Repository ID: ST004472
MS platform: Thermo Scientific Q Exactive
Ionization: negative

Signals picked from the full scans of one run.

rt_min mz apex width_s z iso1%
11.61 120.016 9.8e4 27 - -
11.61 173.056 7.7e4 6 - -
11.61 247.990 6.8e4 31 - -
11.61 235.181 6.1e4 26 - -
11.61 290.037 5.4e4 17 - -
11.61 280.077 5.3e4 16 - -
11.61 78.919 5.2e4 38 - -
11.61 196.025 4.7e4 16 - -
11.64 250.981 1.5e5 27 - -
11.64 176.983 5.2e4 14 - -
11.66 225.015 2.9e5 30 - -
11.66 210.931 2.2e5 21 - -
11.66 171.066 1.9e5 11 - -
11.66 286.912 8.0e4 19 - -
11.66 209.934 5.8e4 19 - -
11.66 173.957 5.6e4 20 - -
11.68 154.947 3.1e5 27 - -
11.68 252.978 6.5e4 29 - -
11.68 314.053 6.4e4 27 - -
11.68 232.924 6.3e4 16 - -
11.71 140.964 6.0e4 9 - -
11.71 192.911 4.9e4 19 - -
11.71 130.040 4.7e4 9 - -
11.71 288.909 4.2e4 14 - -
11.73 224.056 7.0e4 10 - -
11.73 123.858 6.2e4 7 - -
11.73 204.970 6.0e4 17 - -
11.73 193.910 5.3e4 27 - -
11.73 122.024 5.0e4 22 - -
11.76 195.905 1.4e5 27 - -
11.76 181.009 1.2e5 16 - -
11.76 201.049 7.5e4 21 - -
11.76 188.905 6.6e4 19 - -
11.76 173.957 5.6e4 10 - -
11.76 174.954 4.4e4 16 - -
11.78 278.000 2.9e5 27 - -
11.78 165.019 2.6e5 13 1 10
11.78 196.994 1.9e5 20 - -
11.78 313.931 1.5e5 14 - -
11.78 272.883 9.8e4 16 - -
11.78 256.995 8.4e4 13 - -
11.78 137.891 5.2e4 29 - -
11.80 99.006 2.6e5 31 - -
11.80 236.953 2.5e5 23 - -
11.80 141.070 7.1e4 26 - -
11.80 320.047 6.9e4 12 - -
11.80 240.964 4.5e4 14 - -
11.80 125.945 4.5e4 30 - -
11.83 116.032 1.6e5 7 - -
11.83 187.097 1.1e5 10 - -
11.83 171.957 4.2e4 20 - -
11.88 348.139 3.2e5 13 - -
11.88 116.972 1.3e5 24 - -
11.88 347.140 7.8e4 7 - -
11.90 285.001 2.3e5 7 - -
11.90 312.988 1.4e5 18 - -
11.90 115.939 4.1e4 31 - -
11.92 160.089 1.2e5 14 - -
11.92 475.132 8.9e4 15 - -
11.92 207.058 8.5e4 9 - -
11.92 158.033 6.7e4 7 - -
11.92 265.002 5.8e4 14 - -
11.92 534.222 5.2e4 18 - -
11.95 143.023 3.4e5 21 - -
11.95 247.946 1.8e5 20 - -
11.95 283.141 9.8e4 11 - -
11.95 469.224 6.0e4 11 - -
11.95 240.154 4.4e4 13 - -
11.95 241.217 4.2e4 31 - -
11.95 110.036 4.2e4 31 - -
11.97 158.939 1.6e5 14 - -
11.97 216.830 7.9e4 21 - -
11.97 185.038 6.6e4 15 - -
11.97 223.798 6.6e4 13 - -
11.97 224.056 4.9e4 8 - -
11.97 76.012 4.0e4 23 - -
11.99 110.045 1.7e5 7 - -
11.99 145.030 1.1e5 11 - -
11.99 301.151 9.6e4 19 - -
11.99 258.073 8.6e4 8 - -
11.99 403.086 6.4e4 15 - -
11.99 331.096 5.1e4 11 - -
11.99 197.093 4.8e4 11 - -
11.99 92.022 4.7e4 21 - -
11.99 242.052 4.6e4 11 - -
11.99 220.153 4.4e4 29 - -
11.99 225.026 4.4e4 8 - -
12.02 470.227 3.4e5 14 - -
12.02 118.082 2.8e5 7 - -
12.02 212.834 2.7e5 29 - -
12.02 167.134 2.3e5 7 - -
12.02 214.833 2.2e5 29 - -
12.02 334.127 2.1e5 24 - -
12.02 365.146 1.8e5 17 - -
12.02 205.867 1.3e5 29 - -
12.02 174.037 9.2e4 21 - -
12.02 267.000 6.6e4 7 - -
12.02 246.065 6.5e4 17 - -
12.02 222.053 5.8e4 26 - -
12.04 221.154 1.1e5 15 - -
12.04 96.009 9.4e4 30 - -
12.04 305.023 6.2e4 10 - -
12.06 307.113 1.1e5 17 - -
12.06 116.031 1.1e5 8 - -
12.06 480.262 9.9e4 8 - -
12.06 91.003 7.0e4 10 - -
12.06 74.018 6.9e4 8 - -
12.06 92.023 6.3e4 15 - -
12.06 261.083 6.1e4 8 - -
12.06 89.016 5.7e4 18 - -
12.06 543.191 5.7e4 10 - -
12.06 130.135 5.4e4 18 - -
12.09 277.087 1.7e5 22 - -
12.09 205.051 1.5e5 21 - -
12.09 136.000 9.7e4 19 - -
12.09 378.909 9.1e4 13 - -
12.09 243.972 8.7e4 12 - -
12.11 123.004 4.2e5 8 - -
12.11 74.043 4.2e5 8 - -
12.11 166.996 3.7e5 8 - -
12.11 102.046 3.4e5 11 - -
12.11 196.061 3.4e5 32 - -
12.11 105.003 3.0e5 8 - -
12.11 281.107 2.7e5 22 - -
12.11 183.993 2.7e5 8 - -
12.11 370.930 2.5e5 8 - -
12.11 148.996 2.3e5 8 - -
12.11 222.943 2.0e5 10 - -
12.11 229.066 1.5e5 26 - -
12.11 116.032 1.0e5 10 - -
12.11 246.103 9.3e4 8 - -
12.11 143.035 8.6e4 15 - -
12.11 154.001 7.6e4 12 - -
12.11 89.991 7.5e4 18 - -
12.11 326.097 7.3e4 8 - -
12.13 110.045 4.3e5 10 - -
12.13 105.072 3.7e5 7 - -
12.13 119.035 2.7e5 12 - -
12.13 350.155 1.2e5 24 - -
12.13 156.066 1.2e5 21 - -
12.13 116.034 1.1e5 8 - -
12.13 136.024 1.1e5 21 - -
12.13 249.068 9.8e4 24 - -
12.13 230.078 9.1e4 19 - -
12.13 382.145 8.2e4 24 - -
12.13 281.037 7.8e4 32 - -
12.13 484.243 7.2e4 10 - -
12.13 168.069 6.4e4 17 - -
12.16 117.033 4.5e5 18 - -
12.16 219.009 4.3e5 31 - -
12.16 369.153 4.3e5 15 - -
12.16 118.000 4.2e5 21 - -
12.16 243.090 3.6e5 18 - -
12.16 186.077 3.1e5 19 - -
12.16 370.934 2.4e5 18 - -
12.16 228.082 2.4e5 17 - -
12.16 219.046 2.3e5 29 - -
12.16 278.117 1.9e5 15 - -
12.16 223.155 1.9e5 25 - -
12.16 222.944 1.7e5 31 - -
12.16 130.041 1.6e5 14 - -
12.16 165.059 1.5e5 14 - -
12.16 215.032 1.4e5 26 - -
12.16 214.072 1.1e5 24 - -
12.16 138.056 1.1e5 15 - -
12.16 402.107 1.0e5 8 - -
12.16 270.092 9.5e4 11 - -
12.16 138.067 8.3e4 8 - -
12.16 107.053 8.1e4 8 - -
12.16 180.038 7.0e4 8 - -
12.16 73.047 4.1e4 15 - -
12.18 267.079 3.4e5 34 - -
12.18 479.258 3.3e5 28 - -
12.18 343.065 3.2e5 25 - -
12.18 371.387 2.9e5 12 - -
12.18 327.087 2.6e5 24 - -
12.18 316.170 2.4e5 21 - -
12.18 86.051 2.2e5 17 - -
12.18 225.054 2.1e5 26 - -
12.18 76.028 2.1e5 18 - -
12.18 564.233 2.1e5 28 - -
12.18 99.027 1.9e5 14 - -
12.18 71.013 1.3e5 15 - -
12.18 152.055 1.3e5 14 - -
12.18 161.045 1.3e5 11 - -
12.18 275.107 1.3e5 17 - -
12.18 201.071 1.3e5 31 - -
12.18 93.038 1.1e5 15 - -
12.18 274.087 8.7e4 6 - -
12.18 71.032 8.4e4 8 - -
12.18 116.111 8.1e4 19 - -
12.20 102.046 4.2e5 10 - -
12.20 153.059 4.0e5 21 - -
12.20 227.086 3.3e5 41 - -
12.20 104.062 3.1e5 18 - -
12.20 381.149 3.0e5 28 - -
12.20 239.077 2.8e5 18 - -
12.20 220.949 2.3e5 19 - -
12.20 232.076 2.1e5 19 - -
12.20 377.138 1.8e5 19 - -
12.20 564.224 1.8e5 25 - -
12.20 365.139 1.5e5 17 - -
12.20 107.042 1.4e5 21 - -
12.20 232.013 1.3e5 22 - -
12.20 75.063 1.3e5 14 - -
12.20 227.201 1.2e5 25 - -
12.20 453.162 1.2e5 26 - -
12.20 147.048 9.9e4 10 - -
12.20 402.160 9.5e4 10 - -
12.20 116.025 8.0e4 14 - -
12.20 308.128 7.7e4 8 - -
12.20 143.011 4.9e4 14 - -
12.20 117.078 4.2e4 7 - -
12.23 77.015 3.0e5 27 - -
12.23 88.039 2.1e5 19 - -
12.23 261.092 1.8e5 17 - -
12.23 156.027 1.7e5 42 - -
12.23 211.072 1.5e5 25 - -
12.23 430.176 1.4e5 18 - -
12.23 222.057 1.2e5 26 - -
12.23 379.380 1.2e5 17 - -
12.23 113.024 1.2e5 21 - -
12.23 171.102 1.1e5 39 - -
12.23 171.066 1.0e5 7 - -
12.23 407.136 8.6e4 18 - -
12.23 372.159 7.6e4 8 - -
12.23 131.035 7.5e4 10 - -
12.23 217.029 7.3e4 10 - -
12.23 158.082 7.1e4 55 - -
12.23 196.073 6.0e4 17 - -
12.25 413.115 2.2e5 18 - -
12.25 185.048 1.8e5 13 - -
12.25 151.059 1.7e5 19 - -
12.25 287.090 1.5e5 14 - -
12.25 121.032 1.4e5 24 - -
12.25 185.112 1.1e5 19 - -
12.25 343.074 8.4e4 21 - -
12.25 118.051 7.1e4 11 - -
12.27 103.022 4.2e5 7 - -
12.27 232.085 1.2e5 17 - -
12.27 137.027 9.5e4 25 - -
12.27 182.066 8.4e4 18 - -
12.27 169.087 7.0e4 148 - -
12.27 305.023 6.2e4 18 - -
12.27 397.155 6.1e4 19 - -
12.27 224.056 5.3e4 4 - -
12.29 245.217 4.0e5 11 - -
12.29 183.060 2.8e5 25 - -
12.29 203.868 1.2e5 29 - -
12.29 185.106 1.1e5 8 - -
12.29 317.117 9.5e4 17 - -
12.29 159.077 9.2e4 21 - -
12.29 166.025 7.8e4 17 - -
12.29 114.056 7.5e4 10 - -
12.29 158.126 5.7e4 48 - -
12.29 563.229 5.4e4 11 - -
12.29 242.052 4.4e4 10 - -
12.32 143.023 2.5e5 21 - -
12.32 152.046 1.6e5 21 - -
12.32 243.081 1.4e5 28 - -
12.32 134.036 8.3e4 34 - -
12.32 221.800 6.9e4 31 - -
12.32 144.030 5.2e4 18 - -
12.32 159.066 5.1e4 33 - -
12.32 73.996 4.9e4 8 - -
12.32 73.048 4.5e4 8 - -
12.32 267.090 4.1e4 45 - -
12.34 165.019 2.9e5 10 - -
12.34 212.067 2.5e5 25 - -
12.34 158.939 1.6e5 20 - -
12.34 106.041 1.4e5 4 - -
12.34 262.123 1.4e5 10 - -
12.34 322.144 1.1e5 10 - -
12.34 380.153 9.3e4 8 - -
12.34 373.125 7.0e4 17 - -
12.34 86.025 5.9e4 72 - -
12.34 217.105 5.0e4 45 - -
12.34 118.030 5.0e4 126 - -
12.34 246.065 4.7e4 17 - -
12.36 221.159 2.4e5 10 - -
12.36 197.039 1.4e5 19 - -
12.36 298.099 9.4e4 10 - -
12.36 378.912 9.1e4 29 - -
12.36 223.157 7.4e4 11 - -
12.36 379.383 7.2e4 10 - -
12.36 400.155 5.6e4 8 - -
12.36 111.009 5.1e4 70 - -
12.36 122.024 4.8e4 15 - -
12.36 185.118 4.8e4 48 - -
12.36 116.112 4.8e4 20 - -
12.36 210.999 4.6e4 7 - -
12.36 283.053 4.2e4 31 - -
12.39 244.113 3.3e5 21 - -
12.39 393.141 1.2e5 16 - -
12.39 134.866 1.2e5 33 - -
12.39 225.054 1.1e5 7 - -
12.39 168.041 9.6e4 20 - -
12.39 475.132 6.9e4 10 - -
12.39 74.015 6.7e4 31 - -
12.39 331.097 5.5e4 7 - -
12.41 289.050 1.2e5 16 - -
12.41 136.863 8.4e4 21 - -
12.41 207.058 6.6e4 16 - -
12.41 108.029 6.0e4 25 - -
12.41 165.050 5.6e4 45 - -
12.41 377.130 5.0e4 10 - -
12.41 157.050 4.5e4 94 - -
12.41 288.053 4.4e4 11 - -
12.41 325.118 4.1e4 7 - -
12.43 135.971 2.0e5 97 - -
12.43 256.236 8.2e4 68 - -
12.43 346.116 4.6e4 7 - -
12.43 116.035 4.1e4 13 - -
12.46 285.001 1.8e5 14 - -
12.46 312.988 1.1e5 24 - -
12.46 245.043 9.8e4 9 - -
12.46 392.140 4.5e4 11 - -
12.46 120.987 4.5e4 149 - -
12.46 118.969 4.1e4 50 - -
12.51 248.197 8.2e4 20 - -
12.51 123.946 4.4e4 21 - -
12.53 234.048 1.9e5 19 - -
12.53 326.049 5.4e4 14 - -
12.55 219.037 1.3e5 19 - -
12.55 116.972 1.3e5 51 - -
12.55 236.045 6.0e4 20 - -
12.58 261.067 3.0e5 20 - -
12.58 246.056 1.3e5 19 - -
12.58 148.906 9.9e4 112 - -
12.58 192.958 8.9e4 53 - -
12.58 155.874 5.4e4 44 - -
12.60 186.103 2.5e5 67 - -
12.60 135.045 2.2e5 142 1 10
12.60 112.985 1.2e5 97 - -
12.60 233.053 6.3e4 17 - -
12.60 96.009 5.3e4 133 - -
12.63 140.963 7.7e4 22 - -
12.65 173.957 4.4e4 10 - -
12.70 91.031 4.5e4 12 - -
12.70 221.104 4.1e4 49 - -
12.73 224.803 6.6e4 73 - -
12.75 96.977 5.8e4 83 - -
12.77 210.931 9.1e4 73 - -
12.85 208.934 2.2e5 81 - -
12.85 119.947 7.2e4 42 - -
12.85 122.024 4.5e4 10 - -
12.87 359.125 4.0e5 13 1 16
12.87 77.015 1.4e5 13 - -
12.87 381.107 5.2e4 15 - -
12.90 97.040 9.8e4 10 - -
12.90 240.964 6.9e4 38 - -
12.90 301.134 6.4e4 9 - -
12.90 200.029 5.7e4 9 - -
12.92 197.054 1.0e5 10 - -
12.92 141.071 8.0e4 24 - -
12.95 155.947 4.2e4 77 - -
12.97 146.908 2.2e5 132 - -
12.97 204.970 7.7e4 40 - -
13.00 99.006 2.9e5 88 - -
13.00 77.015 1.3e5 7 - -
13.00 217.106 4.8e4 9 - -
13.02 145.014 2.2e5 18 - -
13.02 246.981 6.6e4 44 - -
13.05 357.109 1.5e5 10 1 19
13.05 181.009 1.1e5 41 - -
13.05 322.967 6.4e4 29 - -
13.05 280.957 4.7e4 34 - -
13.05 219.977 4.1e4 47 - -
13.09 115.003 1.3e5 9 - -
13.12 256.995 2.4e5 24 - -
13.12 313.931 2.2e5 34 - -
13.12 143.991 1.3e5 37 - -
13.12 223.020 1.2e5 86 - -
13.12 381.009 1.1e5 18 - -
13.12 374.992 9.2e4 16 - -
13.12 236.992 8.5e4 48 - -
13.12 359.014 7.6e4 15 - -
13.12 338.998 6.8e4 24 - -
13.12 80.917 5.1e4 64 - -
13.12 218.999 5.0e4 63 - -
13.14 132.982 3.8e5 88 - -
13.14 299.006 2.4e5 22 1 8
13.14 90.971 2.0e5 45 - -
13.14 283.028 1.2e5 19 - -
13.14 237.950 4.8e4 51 - -
13.14 159.015 4.4e4 82 - -
13.14 78.919 4.1e4 58 - -
13.17 141.070 9.1e4 23 - -
13.19 217.104 7.6e4 25 - -
13.22 118.091 1.3e5 6 - -
13.22 122.024 4.5e4 23 - -
13.24 358.043 1.0e5 27 - -
13.24 140.963 9.0e4 56 - -
13.24 298.022 8.9e4 29 - -
13.24 216.900 8.3e4 47 - -
13.24 282.057 7.1e4 29 - -
13.24 202.033 5.7e4 24 - -
13.24 186.052 4.0e4 10 - -
13.26 145.050 2.9e5 10 - -
13.26 220.996 1.5e5 70 - -
